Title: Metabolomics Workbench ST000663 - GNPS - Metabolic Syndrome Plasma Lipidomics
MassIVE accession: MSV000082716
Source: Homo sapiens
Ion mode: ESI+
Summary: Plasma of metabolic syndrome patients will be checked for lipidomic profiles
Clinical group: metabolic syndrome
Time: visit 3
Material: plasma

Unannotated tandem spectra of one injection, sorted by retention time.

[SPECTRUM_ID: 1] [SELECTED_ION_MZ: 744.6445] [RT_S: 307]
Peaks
354.3737  100;
514.4650  87;
391.2820  80;
727.5047  78;
713.4841  70;
149.0252  47;
638.4677  36;
167.0305  36;
184.0731  33;
561.4637  29;
685.4373  27;
688.3941  24;
744.6354  22;
353.2386  19;
469.2163  18;
354.4032  17;
742.1208  17;
714.4896  16;
712.5027  16;
684.5840  16;
675.5522  16;
638.4430  16;
354.3513  15;
279.1595  14;
493.4887  14;
514.4819  12;
695.5450  11;
261.1523  10

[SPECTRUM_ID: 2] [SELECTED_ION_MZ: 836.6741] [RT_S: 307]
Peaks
165.0910  100;
776.4785  91;
429.3718  86;
446.3942  67;
836.6627  31;
818.5804  27;
428.3919  18;
774.4810  13;
428.3780  12;
818.6195  8;
776.5385  8;
774.5034  8;
494.4580  8;
697.5303  8;
787.5064  7;
504.3006  6;
429.3952  5;
179.1040  5;
778.5358  5;
732.4626  5;
503.2928  4;
492.4515  4;
205.1274  3;
774.5370  3;
184.0709  3;
493.4778  3;
492.4781  3;
714.5015  2

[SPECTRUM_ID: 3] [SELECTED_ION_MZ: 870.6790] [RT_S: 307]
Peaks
391.2829  100;
149.0228  16;
810.4697  12;
870.6746  8;
445.3655  8;
279.1563  7;
408.3151  7;
676.5444  6;
184.0750  5;
480.4016  4;
261.1526  4;
167.0330  4;
698.5246  3;
697.5309  3;
852.6118  3;
750.4698  2;
697.5806  2

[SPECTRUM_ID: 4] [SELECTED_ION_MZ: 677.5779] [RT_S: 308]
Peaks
184.0732  100;
185.0760  35;
186.0774  15;
659.5405  4;
125.0001  2

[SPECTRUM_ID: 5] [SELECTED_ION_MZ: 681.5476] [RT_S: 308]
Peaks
681.5502  100;
622.4794  37;
498.4833  18;
639.3132  13;
468.4738  4;
583.2759  4;
433.1477  4;
387.1930  4;
561.3384  2;
621.3141  2;
561.3589  2;
492.4773  2;
331.1310  2;
621.3472  2;
583.2460  1;
621.2874  1;
509.1836  1;
579.3558  1;
184.0676  1;
535.3303  1;
474.4722  1

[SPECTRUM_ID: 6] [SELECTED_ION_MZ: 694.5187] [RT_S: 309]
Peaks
694.5171  100;
664.9760  12;
474.4641  11;
492.4783  11;
579.5351  11;
654.4166  6;
448.7854  4;
280.2612  2;
346.0161  2;
664.9978  2;
184.0766  1;
628.4020  1

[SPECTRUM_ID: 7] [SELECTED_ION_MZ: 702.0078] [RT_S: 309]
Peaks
702.0023  100;
184.0716  24;
515.4585  15;
474.4766  9;
639.4534  9;
669.3879  7;
492.4569  6;
456.2570  5;
456.2747  5;
474.4546  4;
699.7421  4;
236.2367  3;
492.4912  3;
515.4803  2;
429.3692  2;
672.4703  2;
86.0947  1;
638.4856  1;
355.0692  1;
252.2278  1

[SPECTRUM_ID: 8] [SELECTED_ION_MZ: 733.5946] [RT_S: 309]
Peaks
675.5360  100;
184.0738  45;
733.5988  20;
414.2993  7;
657.5165  5

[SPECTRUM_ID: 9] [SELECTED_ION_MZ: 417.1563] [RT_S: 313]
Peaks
417.1600  100;
357.2489  30;
357.7544  11;
335.1785  9;
386.7673  8;
162.9496  5;
361.0885  5;
348.2387  5;
147.1151  5;
229.0020  3;
223.0486  3;
215.1423  3;
366.2459  3;
279.1157  2;
159.0761  1

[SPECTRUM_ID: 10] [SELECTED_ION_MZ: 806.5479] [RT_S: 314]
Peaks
806.5560  100;
184.0734  21;
661.4688  16;
650.4364  5;
606.4106  4;
621.4332  3;
760.5526  3;
690.4717  3;
399.2427  2;
550.3511  2;
537.3268  2;
724.5513  2;
653.4393  1;
775.5287  1;
689.4620  1;
537.3441  1;
666.4497  1;
771.6367  1;
760.5117  1;
689.4897  1;
665.4772  1;
660.4769  1;
494.2856  1;
478.3200  1;
125.0016  1;
222.0895  1;
720.5330  1;
650.4879  1

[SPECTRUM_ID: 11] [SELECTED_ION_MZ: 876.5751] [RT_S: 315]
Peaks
599.5024  100;
859.5340  13;
313.2729  6

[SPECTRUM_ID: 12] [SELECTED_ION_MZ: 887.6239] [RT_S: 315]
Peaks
723.5322  100;
826.4740  99;
701.5721  83;
721.0269  66;
870.5536  51;
721.5353  50;
810.5248  49;
701.5510  48;
599.4990  38;
825.4808  38;
184.0734  36;
870.4828  29;
863.5026  29;
702.5419  26;
781.5202  21;
721.0615  20;
825.5097  16;
723.5023  13;
702.5756  13;
827.4817  12;
720.5244  11

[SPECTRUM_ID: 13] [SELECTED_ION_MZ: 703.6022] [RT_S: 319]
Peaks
184.0732  100;
185.0763  34;
186.0772  14;
685.5572  4;
125.0000  3

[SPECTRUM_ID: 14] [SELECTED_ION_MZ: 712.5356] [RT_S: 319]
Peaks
712.5388  100;
701.5585  87;
184.0717  52;
664.4698  43;
540.4722  31;
518.4901  12;
500.4807  11;
281.0539  4;
683.0104  4;
683.5400  4;
677.2284  4;
677.2033  3;
703.5544  3;
503.1291  2;
186.0785  2;
652.4620  2

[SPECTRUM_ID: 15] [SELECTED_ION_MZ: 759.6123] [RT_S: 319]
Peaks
701.5605  100;
184.0735  27

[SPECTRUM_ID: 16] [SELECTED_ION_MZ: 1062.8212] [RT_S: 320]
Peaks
1062.8231  100;
701.5601  65;
723.5448  43;
184.0719  8;
429.3712  6;
712.5427  4;
847.4959  3;
664.4578  3;
699.3344  2;
664.4794  2;
430.3816  2;
724.5735  2;
540.4834  2;
1002.5486  1;
804.0826  1

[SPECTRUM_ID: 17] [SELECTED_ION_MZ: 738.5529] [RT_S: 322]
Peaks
738.5449  100;
721.5241  71;
703.5113  41;
184.0727  18;
263.2385  9;
439.2733  9;
423.2647  8;
403.2484  7;
545.4799  6;
159.0320  5;
281.2476  5;
721.4750  4;
245.2206  4;
265.2477  4;
421.2566  4;
348.3250  3;
545.5077  2;
549.5037  2;
95.0836  2;
349.3016  2;
189.1612  2;
185.0800  2;
721.4513  2;
549.4789  1

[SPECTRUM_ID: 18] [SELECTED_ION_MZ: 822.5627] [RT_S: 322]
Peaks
822.5562  100;
184.0727  13;
763.4837  1;
639.5029  1;
604.3441  1;
766.4281  1;
760.4865  1;
586.3237  1;
219.1749  1;
724.5651  1;
819.9219  1

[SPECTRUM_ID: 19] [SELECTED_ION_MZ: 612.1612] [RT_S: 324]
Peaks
281.0532  100;
612.1602  89;
355.0697  69;
297.0827  58;
223.0641  52;
299.0616  27;
595.1257  17;
225.0519  15;
266.9979  15;
373.0847  13;
355.0890  13;
207.0274  3

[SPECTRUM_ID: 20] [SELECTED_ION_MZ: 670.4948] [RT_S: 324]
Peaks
653.4393  100;
119.0857  28;
519.3688  5;
385.2966  4

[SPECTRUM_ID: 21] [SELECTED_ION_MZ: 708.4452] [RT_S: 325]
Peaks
708.4478  100;
88.1118  15;
621.3439  15;
649.4987  3;
184.0734  3;
524.5021  1;
494.4980  1;
706.6937  1;
706.1461  1;
637.3704  1;
525.5049  1;
678.4876  1;
623.1995  1;
506.4975  1;
185.0789  1;
704.5269  1

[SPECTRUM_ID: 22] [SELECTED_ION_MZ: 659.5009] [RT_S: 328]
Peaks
518.4911  100;
659.5103  80;
500.4843  46;
641.5074  12;
262.2512  12;
641.5385  10;
432.3476  10;
599.4759  5;
280.2647  4;
599.4410  3

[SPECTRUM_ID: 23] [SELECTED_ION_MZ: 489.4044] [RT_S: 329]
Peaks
489.4001  100;
59.0615  23;
431.3634  16;
165.0924  13;
166.0927  4

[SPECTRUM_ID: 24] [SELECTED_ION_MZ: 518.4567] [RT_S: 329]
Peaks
518.4496  100;
88.1124  35;
431.3500  21;
421.3529  19;
167.0645  4

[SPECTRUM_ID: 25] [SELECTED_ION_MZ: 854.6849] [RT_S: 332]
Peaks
391.2832  100;
429.3713  32;
149.0228  17;
279.1587  8;
854.6865  8;
167.0339  6;
810.4960  4;
261.1471  4;
447.3788  3;
184.0723  3;
408.3038  2;
113.1330  2

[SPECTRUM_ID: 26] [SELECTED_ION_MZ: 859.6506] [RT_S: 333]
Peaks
413.2645  100;
859.6533  81;
469.3656  14;
184.0717  11;
777.5321  3;
623.5068  3;
301.1411  2

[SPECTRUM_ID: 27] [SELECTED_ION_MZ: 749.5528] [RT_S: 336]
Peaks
749.5487  100;
690.4818  18;
566.4901  15;
502.3274  4;
450.2985  3;
184.0728  3;
547.4671  2;
635.4047  1;
476.3080  1;
544.5198  1;
730.5278  1;
339.2852  1;
727.5834  1;
709.4305  1;
622.3981  1

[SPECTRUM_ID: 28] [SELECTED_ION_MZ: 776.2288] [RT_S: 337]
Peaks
776.2290  100;
371.0992  46;
355.0687  38;
445.1193  22;
429.0881  20;
741.1933  13;
730.5302  13;
503.1058  13;
281.0495  12;
341.0187  12;
184.0721  9;
223.0640  6;
519.1393  5;
297.0806  5;
266.9969  4;
359.0279  4;
754.5396  3;
389.1116  3;
299.0631  3;
415.0400  2;
167.0522  2;
149.0416  2;
569.4489  2;
717.4681  1;
716.4968  1;
207.0347  1;
749.4969  1;
285.0074  1

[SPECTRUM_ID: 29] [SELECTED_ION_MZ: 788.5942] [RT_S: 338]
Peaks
730.5330  100;
184.0731  17

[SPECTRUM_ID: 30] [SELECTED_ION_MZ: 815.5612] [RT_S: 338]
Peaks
815.5512  100;
219.1721  22;
757.5582  21;
798.5398  12;
233.1890  11;
184.0729  8;
756.5250  7;
753.5188  7;
632.4644  5;
599.5112  4;
502.3188  4;
517.3043  2;
804.5555  2;
802.5616  2;
768.4825  2;
644.4828  2;
626.5162  2;
526.3442  2;
804.5880  2;
803.5194  2;
621.4986  1;
503.3354  1;
804.5311  1;
780.5012  1;
730.5084  1;
720.3023  1;
150.1031  1;
237.1659  1

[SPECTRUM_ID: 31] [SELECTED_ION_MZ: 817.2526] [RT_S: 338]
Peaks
817.2609  100;
730.5374  58;
758.5557  26;
184.0739  19;
219.1749  14;
749.0449  12;
59.0632  10;
179.1039  9;
234.1890  7;
233.1793  7;
795.0178  5;
786.0002  5;
805.5671  4;
802.5296  4;
802.5576  4;
774.4998  3;
502.3148  3;
59.0705  3;
220.1827  2;
603.3409  2;
602.8488  2;
142.0359  1;
526.3361  1

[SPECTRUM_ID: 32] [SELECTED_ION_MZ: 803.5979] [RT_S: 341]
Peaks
219.1742  100;
220.1776  77;
786.5295  29;
221.1800  18;
744.4622  4;
620.4683  4;
730.4666  3;
203.1412  2

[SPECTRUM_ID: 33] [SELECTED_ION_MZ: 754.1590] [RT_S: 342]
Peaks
184.0718  100;
570.4469  9;
735.5768  5;
733.5430  2;
694.4212  2;
570.4804  2

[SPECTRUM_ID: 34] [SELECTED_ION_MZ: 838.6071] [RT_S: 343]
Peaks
780.5512  100;
838.5981  21;
184.0732  14

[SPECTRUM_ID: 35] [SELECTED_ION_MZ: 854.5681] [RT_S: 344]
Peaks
854.5637  100;
577.5168  23;
184.0728  15;
837.5446  2;
794.4964  2;
836.6183  1;
600.2950  1;
573.4877  1

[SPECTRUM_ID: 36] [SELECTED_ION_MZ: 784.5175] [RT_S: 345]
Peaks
219.1739  100;
184.0737  59;
186.0793  10;
185.0780  9;
719.4637  5;
625.5261  4;
504.3276  3;
756.5501  3;
643.5339  3;
125.0009  3;
757.5620  2;
187.0809  2

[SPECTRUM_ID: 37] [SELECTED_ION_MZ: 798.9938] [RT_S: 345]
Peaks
184.0722  100;
391.2829  92;
780.5463  38;
781.5546  20;
149.0252  19;
756.5581  13;
279.1602  13;
167.0343  9;
113.1355  6;
219.1692  5;
782.5537  5;
408.3041  5;
507.3738  4;
496.3396  4;
763.5949  3

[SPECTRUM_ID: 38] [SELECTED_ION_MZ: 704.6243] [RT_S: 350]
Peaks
184.0734  100;
185.0760  41;
686.5653  11;
125.0002  7;
702.3107  6;
86.0980  3

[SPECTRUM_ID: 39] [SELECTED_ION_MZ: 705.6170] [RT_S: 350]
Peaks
184.0737  100;
185.0765  43;
186.0779  19;
687.5684  6;
125.0001  3;
703.3170  3

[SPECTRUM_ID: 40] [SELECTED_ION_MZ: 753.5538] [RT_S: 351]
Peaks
184.0731  100;
725.5562  46;
703.5732  42;
726.5515  34;
704.5705  21;
666.4771  19;
619.4694  10;
705.5851  9;
723.5496  8;
542.4818  7;
524.3058  7;
620.4717  7;
543.4949  7;
743.4642  7;
185.0782  6;
706.5960  6;
722.5410  5;
744.4581  4;
667.4744  4;
667.5071  3;
524.3221  3;
124.9978  3;
264.2641  2

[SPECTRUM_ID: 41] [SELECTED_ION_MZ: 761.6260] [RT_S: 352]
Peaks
703.5731  100;
184.0722  34;
524.3068  2

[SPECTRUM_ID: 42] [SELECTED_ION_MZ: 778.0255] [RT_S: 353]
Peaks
756.5511  100;
184.0725  67;
757.5574  35;
758.5527  8;
185.0776  5;
704.5768  4;
725.5611  2;
775.1020  2

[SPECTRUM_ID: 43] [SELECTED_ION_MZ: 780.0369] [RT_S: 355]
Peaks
184.0735  100;
720.4750  8;
757.5450  5;
596.4736  4;
758.5693  4;
758.5463  3;
125.0008  3;
756.5477  3;
185.0774  3;
146.9795  2

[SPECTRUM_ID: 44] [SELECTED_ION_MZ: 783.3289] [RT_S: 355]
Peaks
184.0735  100;
185.0767  7;
124.9998  4;
86.0973  2

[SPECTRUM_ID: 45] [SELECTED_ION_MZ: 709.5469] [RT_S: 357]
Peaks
709.5446  100;
184.0730  24;
186.0777  8;
185.0744  8;
706.5333  3;
126.0036  2;
359.2567  1;
124.9997  1;
650.5042  1;
502.4998  1

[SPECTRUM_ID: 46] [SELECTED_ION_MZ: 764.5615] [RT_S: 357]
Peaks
764.5521  100;
184.0726  30;
706.5374  21;
623.4980  18;
729.5909  4;
579.5204  3;
703.5728  1;
503.3243  1;
337.2709  1;
744.5338  1

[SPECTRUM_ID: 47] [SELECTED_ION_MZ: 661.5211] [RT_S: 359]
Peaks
520.5095  100;
661.5195  61;
502.4995  43;
346.6728  11;
643.5025  9;
264.2796  6

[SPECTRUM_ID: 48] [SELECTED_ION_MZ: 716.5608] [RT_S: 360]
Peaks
716.5641  100;
184.0722  33;
698.5555  25;
536.5054  13;
518.4998  9;
264.2645  8;
575.4877  6;
574.4865  5;
355.0675  3;
554.5114  2;
575.5106  2;
125.0024  2;
503.3050  2;
252.2705  1;
236.2422  1;
454.3351  1;
355.0841  1

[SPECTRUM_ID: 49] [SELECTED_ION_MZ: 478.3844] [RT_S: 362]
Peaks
478.3885  100;
88.1133  97;
443.2665  16;
323.2812  14;
281.0448  10;
337.2771  7;
194.1080  5;
194.1286  3

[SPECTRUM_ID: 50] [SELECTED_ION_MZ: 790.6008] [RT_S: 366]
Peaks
732.5511  100;
369.3510  32;
184.0721  29;
404.3852  11;
649.5167  9;
756.5511  3

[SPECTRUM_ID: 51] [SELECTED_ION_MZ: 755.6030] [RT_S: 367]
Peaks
755.5995  100;
184.0731  39;
696.4611  6;
572.4675  4;
550.4900  2;
737.6034  2;
146.9809  1
